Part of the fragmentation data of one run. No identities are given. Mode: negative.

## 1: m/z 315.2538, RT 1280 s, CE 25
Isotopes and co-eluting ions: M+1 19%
201.0712,2 202.0788,100 202.1012,10 202.1136,3 315.2541,19

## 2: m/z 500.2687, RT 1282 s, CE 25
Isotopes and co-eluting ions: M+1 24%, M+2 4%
202.0500,9 202.0788,100 202.1010,10 202.1075,3 202.1139,3 202.8873,3 500.2702,26

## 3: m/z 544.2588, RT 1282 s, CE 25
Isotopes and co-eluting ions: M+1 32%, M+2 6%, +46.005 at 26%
202.0369,2 202.0445,4 202.0498,7 202.0788,100 202.1012,9 202.1074,5 544.2606,22

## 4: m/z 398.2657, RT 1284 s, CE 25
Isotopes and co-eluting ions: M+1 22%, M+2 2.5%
73.0403,3 96.0087,4 114.0193,7 131.0460,3 150.9382,2 202.0449,3 202.0498,7 202.0788,100 202.1012,9 202.1146,3 202.8871,4 283.2394,12 284.2426,3 398.2667,13

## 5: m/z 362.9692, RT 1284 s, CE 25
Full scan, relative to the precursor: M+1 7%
118.9923,17 168.9893,48 202.0443,4 202.0788,100 202.1011,12 202.1073,5 202.1194,2 202.8874,2 318.9798,54 319.9828,2

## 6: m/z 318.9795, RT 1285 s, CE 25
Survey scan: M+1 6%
118.9923,38 168.9893,100 202.0434,3 202.0788,68 202.1008,7 202.1075,4 318.9798,75

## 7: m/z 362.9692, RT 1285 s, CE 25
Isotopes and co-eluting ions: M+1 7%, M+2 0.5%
118.9924,11 168.9894,34 202.0321,3 202.0504,6 202.0788,100 202.1011,11 202.1075,4 318.9796,35 319.9823,3

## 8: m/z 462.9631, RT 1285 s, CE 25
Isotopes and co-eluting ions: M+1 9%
168.9894,3 202.0501,7 202.0788,100 202.1012,10 202.1074,4 202.1140,4 202.8863,2 218.9870,2 418.9742,4

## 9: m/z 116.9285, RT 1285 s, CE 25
71.0499,2 73.0291,10 99.9255,56 116.9282,100

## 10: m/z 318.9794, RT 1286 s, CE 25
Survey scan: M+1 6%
118.9924,38 168.9893,100 169.9927,5 202.0317,3 202.0501,9 202.0788,100 202.1011,10 202.1075,3 202.1136,3 202.8871,3 318.9795,67

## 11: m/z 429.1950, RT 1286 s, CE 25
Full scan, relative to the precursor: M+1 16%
202.0381,3 202.0501,7 202.0788,100 202.1013,10 202.1136,3 429.1958,11

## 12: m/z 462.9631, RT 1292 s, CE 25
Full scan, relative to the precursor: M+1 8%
168.9894,3 202.0500,8 202.0788,100 202.1012,11 202.1138,3 202.8869,2 218.9865,3 418.9738,4

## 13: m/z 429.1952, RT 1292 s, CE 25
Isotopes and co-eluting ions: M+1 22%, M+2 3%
202.0382,3 202.0500,8 202.0788,100 202.1013,10 202.1073,4 202.1135,3 202.8884,2 429.1960,12

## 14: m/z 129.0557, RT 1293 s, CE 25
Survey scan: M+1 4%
52.9027,21 53.3353,24 53.4041,25 61.7306,22 75.3371,23 82.2219,23 85.0291,45 98.1922,27 107.1715,23 110.2098,26 111.2188,24 129.0555,100

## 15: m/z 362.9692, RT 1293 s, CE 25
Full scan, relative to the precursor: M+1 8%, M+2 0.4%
118.9924,18 168.9893,52 202.0788,100 202.1009,10 202.1075,5 202.1136,4 318.9798,46

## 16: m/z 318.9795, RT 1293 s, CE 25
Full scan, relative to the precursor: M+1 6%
118.9923,39 168.9893,100 202.0788,63 202.1011,7 202.1075,3 202.1140,3 318.9798,74

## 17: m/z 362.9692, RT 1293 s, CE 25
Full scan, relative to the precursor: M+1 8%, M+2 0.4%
118.9924,13 168.9894,36 202.0788,100 202.1010,12 202.1074,5 202.1144,3 318.9797,36 319.9828,4

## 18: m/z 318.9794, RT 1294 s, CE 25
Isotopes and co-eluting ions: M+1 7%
118.9923,37 168.9893,93 169.9926,5 202.0496,7 202.0788,100 202.1012,12 202.1072,5 202.1142,4 318.9798,67

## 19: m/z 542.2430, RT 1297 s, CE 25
202.0497,6 202.0788,100 202.1013,11 202.1072,5 202.1144,2 255.2331,37 256.2365,55 257.2393,7 462.2865,2 480.3091,5 481.3129,48 482.3150,9 542.2428,15

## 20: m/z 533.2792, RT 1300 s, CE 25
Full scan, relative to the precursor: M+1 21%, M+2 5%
202.0498,8 202.0788,100 202.1012,9 202.1145,4 202.8867,3 533.2808,22

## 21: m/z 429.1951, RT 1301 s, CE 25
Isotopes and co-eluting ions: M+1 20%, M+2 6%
202.0319,2 202.0443,4 202.0788,100 202.1012,10 202.1074,4 429.1959,14

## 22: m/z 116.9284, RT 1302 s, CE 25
71.0499,1 73.0291,11 99.9255,52 116.9282,100

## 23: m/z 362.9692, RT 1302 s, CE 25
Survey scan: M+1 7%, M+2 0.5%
118.9923,19 168.9893,57 202.0788,100 202.1011,12 202.1074,5 202.1140,3 318.9797,39 319.9826,2

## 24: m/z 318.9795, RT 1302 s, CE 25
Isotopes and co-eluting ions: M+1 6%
118.9923,40 168.9893,100 202.0498,4 202.0788,68 202.1012,7 202.1073,3 202.1146,3 202.8879,2 318.9798,80

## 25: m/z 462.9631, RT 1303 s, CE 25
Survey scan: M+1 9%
168.9892,4 202.0500,9 202.0788,100 202.1010,10 202.1075,3 202.1140,4 202.8882,3 218.9863,4 418.9741,4

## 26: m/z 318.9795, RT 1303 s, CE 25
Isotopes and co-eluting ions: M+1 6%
118.9923,40 168.9893,93 169.9927,5 202.0788,100 202.1012,12 202.1075,4 202.1138,4 202.8895,2 318.9797,73

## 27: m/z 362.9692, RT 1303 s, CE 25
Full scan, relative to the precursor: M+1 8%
118.9923,13 168.9893,34 202.0788,100 202.1012,12 202.1073,6 202.1139,3 202.8871,3 318.9797,29

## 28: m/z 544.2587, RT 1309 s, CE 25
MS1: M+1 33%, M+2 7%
96.9598,6 202.0318,3 202.0443,3 202.0500,8 202.0788,100 202.1010,10 202.1074,4 202.8869,3 464.3025,3 544.2604,17

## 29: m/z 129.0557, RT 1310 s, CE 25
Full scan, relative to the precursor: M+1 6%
51.8248,20 78.1955,27 78.2750,21 78.9099,27 84.1469,21 90.3460,22 98.1896,21 101.4268,25 114.6972,25 129.0555,100

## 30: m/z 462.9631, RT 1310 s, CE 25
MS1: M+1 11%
168.9895,4 202.0443,5 202.0788,100 202.1010,10 202.1075,4 202.8875,3 218.9862,3

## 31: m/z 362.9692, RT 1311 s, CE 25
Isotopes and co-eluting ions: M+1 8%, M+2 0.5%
118.9923,18 168.9893,51 169.9937,2 202.0376,3 202.0788,100 202.1011,11 202.1074,5 318.9799,48 319.9826,3

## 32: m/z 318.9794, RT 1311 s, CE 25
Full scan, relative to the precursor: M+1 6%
118.9923,39 168.9893,100 202.0788,68 202.1011,7 202.1074,4 318.9797,90

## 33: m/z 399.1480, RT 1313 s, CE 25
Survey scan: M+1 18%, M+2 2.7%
201.0711,2 202.0500,7 202.0788,100 202.1012,9 202.1075,4 202.1135,3 202.8892,3 399.1490,13

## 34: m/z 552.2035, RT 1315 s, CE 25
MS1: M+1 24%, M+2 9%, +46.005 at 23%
202.0500,9 202.0788,100 202.1012,11 202.1074,3 202.1140,4 202.8875,4 552.2054,10

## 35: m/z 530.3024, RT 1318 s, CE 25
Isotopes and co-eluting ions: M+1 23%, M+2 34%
202.0386,3 202.0432,3 202.0788,100 202.1011,10 202.1076,5 202.8864,2 224.0695,3 255.2330,41 256.2365,4 480.3094,44 481.3134,7

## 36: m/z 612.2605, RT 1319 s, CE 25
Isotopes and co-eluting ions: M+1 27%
116.9283,60 117.0191,3 117.9285,3 202.0437,6 202.0788,100 202.1011,10 202.1074,5 202.8886,3

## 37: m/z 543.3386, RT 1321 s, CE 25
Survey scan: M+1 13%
202.0437,5 202.0788,100 202.1012,10 202.1074,5 202.8877,3 224.0695,4 225.0727,3 226.0742,3 255.2331,34 256.2365,41 257.2393,34 258.2420,4 480.3103,5 481.3130,14 482.3154,64 483.3181,26 543.3396,4

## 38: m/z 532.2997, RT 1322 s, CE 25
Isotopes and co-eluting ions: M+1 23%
202.0449,3 202.0497,7 202.0788,100 202.1012,11 202.1073,4 202.8883,3 224.0697,2 255.2333,18 256.2365,5 480.3110,13 481.3143,7 532.3023,3

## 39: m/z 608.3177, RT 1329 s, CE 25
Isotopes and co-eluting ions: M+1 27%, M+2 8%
112.9853,40 201.0713,3 202.0788,100 202.1010,9 202.1076,5

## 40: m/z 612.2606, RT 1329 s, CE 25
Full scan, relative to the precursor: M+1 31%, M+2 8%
116.9282,46 117.0190,2 117.9284,2 202.0438,5 202.0500,6 202.0788,100 202.1012,10 202.1073,4 202.8892,3

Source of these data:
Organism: Homo sapiens
Acquired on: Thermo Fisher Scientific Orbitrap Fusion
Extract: methanol
Clinical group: maternal vitamin D sufficient (25-D >45 ng/mL)
Material: infant stool
Sample: vitamin d status: High; sample source: Infant Stool MS Ionization; chromatography: Reversed phase; Phenomenex Luna C18 (100 mm x 1 mm, 3-micron, 100 angstrom Pore)
Dataset: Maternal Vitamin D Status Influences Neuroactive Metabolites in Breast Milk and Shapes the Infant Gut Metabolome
